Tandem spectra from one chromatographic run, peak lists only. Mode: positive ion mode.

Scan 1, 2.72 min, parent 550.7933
230.1149:999 136.0764:283 155.0825:191 365.2196:185 235.1455:139 217.1343:136 337.2258:128 231.1179:109 213.0876:98 183.1496:96 263.1400:84 245.1295:83 127.0874:60 120.0813:50 133.0619:50 252.1354:46 366.2224:43 240.1721:33 360.1913:33 399.2044:29 116.0706:29 236.1482:25 218.1375:25 137.0786:23 86.0971:21 338.2260:21

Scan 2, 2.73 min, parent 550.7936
230.1150:999 136.0762:273 365.2210:204 235.1457:177 155.0822:160 217.1348:132 337.2244:120 231.1165:108 263.1406:107 183.1503:106 245.1301:103 213.0887:102 252.1364:55 120.0816:54 127.0877:46 360.1930:45 116.0714:42 399.2050:42 133.0621:41 86.0968:35 366.2217:35 240.1717:34 137.0785:28 218.1390:27

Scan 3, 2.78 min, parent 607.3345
230.1143:999 136.0762:201 86.0955:128 155.0816:127 213.1610:117 217.1330:110 183.1508:107 231.1171:103 185.1654:98 213.0864:86 365.2184:70 594.3242:69 245.1308:68 120.0805:65 337.2228:62 259.1558:59 376.2233:51 342.2393:47 287.1519:42 133.0602:38 127.0865:36 229.1518:34 116.0706:30 240.1730:29 211.1463:28 366.2215:28 261.1213:27 473.2714:26 399.2049:26 408.1917:24 479.2846:24 233.1320:23 581.3459:23 115.0859:21 351.2036:21

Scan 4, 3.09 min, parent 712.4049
387.2045:999 274.1201:959 228.1148:366 388.2045:192 275.1228:159 160.0510:153 359.2109:142 246.1260:129 178.0629:103 712.4094:101 186.0658:87 360.2016:82 326.2083:73 183.1523:65 120.0824:55 229.1173:51 229.1586:49 247.1317:39 344.1862:39 195.1115:38 183.1117:36 710.3716:36 583.3297:36 86.0958:34 132.0583:29 101.0716:29 230.1118:29 389.2137:29 155.0817:27 244.1300:26 245.1177:26 215.1383:26 227.1132:25 200.1201:21 342.1982:21 298.1763:20

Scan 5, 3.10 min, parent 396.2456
212.1185:999 229.1547:890 353.1987:445 185.1098:358 195.0922:240 325.2050:234 140.1456:212 253.2263:139 213.1189:128 230.1550:121 183.1532:105 281.2223:97 261.1273:74 355.1999:69 354.1954:68 235.1834:66 146.0610:65 394.1866:62 86.0978:58 120.0564:55 156.0830:55 274.2104:55 377.2148:55 211.1439:52 262.1960:52 269.0974:51 118.0625:50 273.1293:50 307.1239:50 326.2077:47 116.0719:46 250.1497:46 394.1300:46 205.1341:44 90.0534:43 197.0998:43

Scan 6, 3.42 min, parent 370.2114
273.1350:999 178.0615:745 206.0579:606 229.1520:537 301.1333:488 211.1496:232 132.1005:137 179.0665:137 160.0527:118 184.1060:114 187.0625:97 212.1140:95 229.1953:91 183.1518:89 318.9816:82 303.1303:80 191.0068:76 247.9346:76 274.1376:76 296.6794:76 302.1323:74 305.0407:72 274.1668:70 325.1651:65 184.1590:63 228.9087:63 338.1706:63 206.0170:61 230.1559:61 238.0452:61 188.0455:59 307.0040:59 325.1056:59 110.0632:57 143.0686:57 253.0722:57

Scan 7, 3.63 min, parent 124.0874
124.0855:999 83.0611:233 106.0715:178 101.0674:123 108.0447:121 84.9581:91 106.0015:71 96.0694:63 105.0328:63 80.0459:60 107.0809:60

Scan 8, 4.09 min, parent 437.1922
437.1984:999 203.1084:171 183.1515:100 211.1400:84 244.1286:84 276.1854:84 133.0883:74 330.1227:74 195.0773:71 235.0342:71 107.0543:63 162.0101:63 315.1422:63 215.0209:58 194.9514:55 282.0885:53 326.9870:53 381.1976:53 435.2314:53 124.9907:50 291.0206:50 306.2102:50 192.0635:47 435.1550:47 183.1168:45 229.1601:45 268.9800:45 352.0437:45 278.0195:42 311.9498:42 253.0958:39 284.7830:34

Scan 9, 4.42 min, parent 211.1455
211.1424:999 98.0606:229 184.1527:227 86.0964:188 127.0807:188 107.0013:104 183.1475:104 193.0789:101 115.0596:93 167.1180:79 127.9825:63 143.9891:60 96.0872:57 138.1310:55 183.1275:55 84.9590:52 125.9834:46 185.1655:44 164.0612:41 150.1265:38

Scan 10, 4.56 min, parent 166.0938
120.0800:999 124.0865:789 166.0968:678 84.9598:443 162.0110:249 143.9994:155 121.0839:119 78.0488:116 125.9883:113 154.0623:102 161.0661:72 103.0540:69 149.0239:61 100.0438:58 84.9429:55 136.1003:55 107.0580:53

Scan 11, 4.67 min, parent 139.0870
139.0897:999 121.0892:163 94.0668:150 113.9610:103 98.9829:77 80.9465:73 109.0755:73 96.0612:51

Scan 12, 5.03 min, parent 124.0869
124.0874:999 106.0741:131

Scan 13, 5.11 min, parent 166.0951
120.0813:999 166.0962:699 124.0869:669 162.0074:143 125.0849:128 147.0221:89 84.9544:83 123.0948:80 140.1321:77 103.0558:74 131.0533:71 135.0875:71 102.9714:54 84.0414:48 93.0533:48 122.0658:33

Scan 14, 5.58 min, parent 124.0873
124.0890:999 106.0551:40 106.0715:34 83.0603:32

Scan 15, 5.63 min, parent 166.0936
120.0823:999 124.0875:544 149.0836:172 84.0837:137 144.0003:90 102.9743:74 125.0911:74 125.0676:69 162.0142:66 122.0863:63 139.1184:63 149.1113:61 122.0616:58 148.0903:55 149.0608:55 124.0500:53 131.0484:53 137.1096:53

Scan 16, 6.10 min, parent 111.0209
97.0084:999 106.0156:812 88.0041:330 98.0089:290 107.0124:212 109.0195:162 96.0063:149 97.0268:128 111.0219:87 106.1168:62 107.8874:53 105.9945:34

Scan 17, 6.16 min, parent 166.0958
166.0979:999 124.0876:543 120.0833:522 84.9629:178 131.0253:91 121.0883:89 131.0510:89 126.0738:70 155.0539:49 139.1035:37

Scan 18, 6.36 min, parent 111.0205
97.0082:999 106.0149:444 97.0288:351 99.0149:258 89.0051:253 87.0053:222 88.0022:178 98.0344:178 107.0124:133 93.0426:115 79.0123:111 96.0068:102 102.9535:102

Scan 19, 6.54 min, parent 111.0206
97.0089:999 106.0147:371 88.0094:305 87.0041:239 107.0155:223 78.9990:182 96.9916:149 100.0115:128 96.0065:120 98.0091:107 109.0163:103 83.0605:58

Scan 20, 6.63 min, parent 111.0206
97.0103:999 88.0044:809 106.0152:692 107.0116:297 97.1233:220 78.9986:169 81.0460:164 98.0072:164 87.0050:154 89.0026:128 96.0058:118 100.0100:108

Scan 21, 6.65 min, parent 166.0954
166.0985:999 120.0832:840 124.0871:600 121.0850:134 149.0652:121 125.0824:96 75.0263:68 135.0898:66 81.0434:63 107.0603:50 124.0586:48 137.1065:33

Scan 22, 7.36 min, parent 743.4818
195.0040:999 743.4778:777 575.4990:201 603.5285:138 549.4856:99 81.0666:85 576.5067:80 83.0871:78 577.5177:70 95.0851:69 571.4592:67 109.0997:61 550.4858:60 196.0040:52 97.0972:51 605.5836:49 604.5301:42 551.4919:39 739.5167:37 740.4389:37 605.5541:36 99.0836:34 121.1072:34 176.9944:31 740.5077:31 115.0365:28 247.2452:28 137.1262:27 551.5620:27 313.2730:27 96.0897:25 178.0007:24 311.2655:24 490.2548:22 235.9467:21 82.0721:21

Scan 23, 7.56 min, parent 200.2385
200.2399:999 132.9597:79 116.0502:71 125.9667:57 154.1026:53 113.1090:51 151.9672:33

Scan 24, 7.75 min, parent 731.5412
589.5190:999 590.5196:382 591.5358:335 592.5424:106 728.5116:100 95.0867:63 727.5078:61 294.2791:39 308.2954:37 265.2567:34 563.5105:33 729.5134:32 109.1006:28 149.1313:27 163.1513:26 325.2908:25 83.0857:24 81.0691:24 120.9651:24 589.3989:23 729.0064:23 593.5331:22

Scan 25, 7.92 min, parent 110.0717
110.0697:999 97.0112:433 78.9864:90

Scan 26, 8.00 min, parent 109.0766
109.0781:999 98.0159:123 106.0188:100

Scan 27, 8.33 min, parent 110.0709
110.0697:999 93.0474:74 101.0127:74 83.0666:71 97.0086:52 98.0091:46 97.0792:40 97.1219:40

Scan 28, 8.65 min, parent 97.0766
97.0743:999 97.0505:121 96.0542:77 97.1841:53

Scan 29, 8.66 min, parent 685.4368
685.4349:999 549.4896:42 665.4681:32 496.2699:31 150.0564:22 550.5070:19 608.3892:15 381.3179:14 440.2037:14 674.1797:14 119.0491:13 356.2092:13 192.0989:12 83.0842:12 163.1465:12 186.1259:12 327.0807:12 306.1738:11 328.0849:11 583.9020:11 609.4012:11 644.9865:11 679.5088:11 286.1801:10 159.1167:10 190.0963:10 81.0320:10 251.0453:10 175.1337:9 683.4177:9 674.3658:9 302.3074:8 312.1684:8

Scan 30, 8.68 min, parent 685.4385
685.4346:999 230.1133:40 549.4933:39 150.0529:37 384.1485:36 664.4563:34 665.4591:25 496.2642:20 251.0489:20 329.0848:19 155.0875:18 95.0839:18 101.0707:18 177.1054:16 495.2682:16 427.2747:15 666.4758:15 247.8288:14 327.0794:14 309.9441:13 371.1979:13 607.3746:13 649.5057:13 151.1512:12 356.2094:12 150.1059:11 565.5733:11 608.3915:11 683.7546:11 163.1543:11 297.1724:11 354.8355:11 440.2063:11 464.3476:11 497.3147:11 553.3432:11

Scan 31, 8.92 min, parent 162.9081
119.0597:999 123.0762:999 148.9622:764 120.0721:676 107.0587:558 146.0726:558

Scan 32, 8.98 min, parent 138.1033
138.1045:999 80.9437:104 98.0654:101 97.0771:79 94.0661:72 82.0285:69 120.0401:63 121.0785:63

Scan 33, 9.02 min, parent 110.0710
110.0694:999 97.0112:133 88.0033:37

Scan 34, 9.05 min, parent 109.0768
109.0753:999 97.0101:101

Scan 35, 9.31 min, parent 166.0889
120.0817:999 124.0880:118 121.0834:64 131.0511:54 103.0542:28 149.0623:24 107.0490:20

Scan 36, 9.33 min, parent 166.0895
120.0819:999 124.0886:260 121.0852:72 131.0493:70 103.0546:46 125.0787:35 148.0884:31 149.0606:30 123.0924:23

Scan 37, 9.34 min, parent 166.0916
120.0820:999 124.0879:607 121.0832:76 125.0857:59 84.0440:50 103.0535:48 131.0516:43 107.0498:40 150.0532:31 148.0843:28 149.0654:26 147.0930:24 95.0527:23 120.0498:23 97.0780:20

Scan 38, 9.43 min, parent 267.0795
267.0793:999 210.0490:176 80.9497:166 203.0833:104 176.0587:88 111.1208:82 167.0700:72 207.0317:72 226.1242:69 132.0814:65 206.8949:65 211.0311:65 225.1318:65 225.9946:52

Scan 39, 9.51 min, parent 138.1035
138.1056:999 122.8335:72 94.0655:63 81.0435:56 97.0760:44 121.0779:39

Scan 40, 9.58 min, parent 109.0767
109.0776:999 82.0557:73

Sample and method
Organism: Escherichia coli
Instrument: maXis 4G
Preparation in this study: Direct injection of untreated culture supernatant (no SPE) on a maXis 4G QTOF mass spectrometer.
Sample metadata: extract: untreated, no SPE; material: culture supernatant; setting: American Gut bloom isolates; method: direct injection, maXis 4G
Title: AMG Bloom Attack untreated supernatant
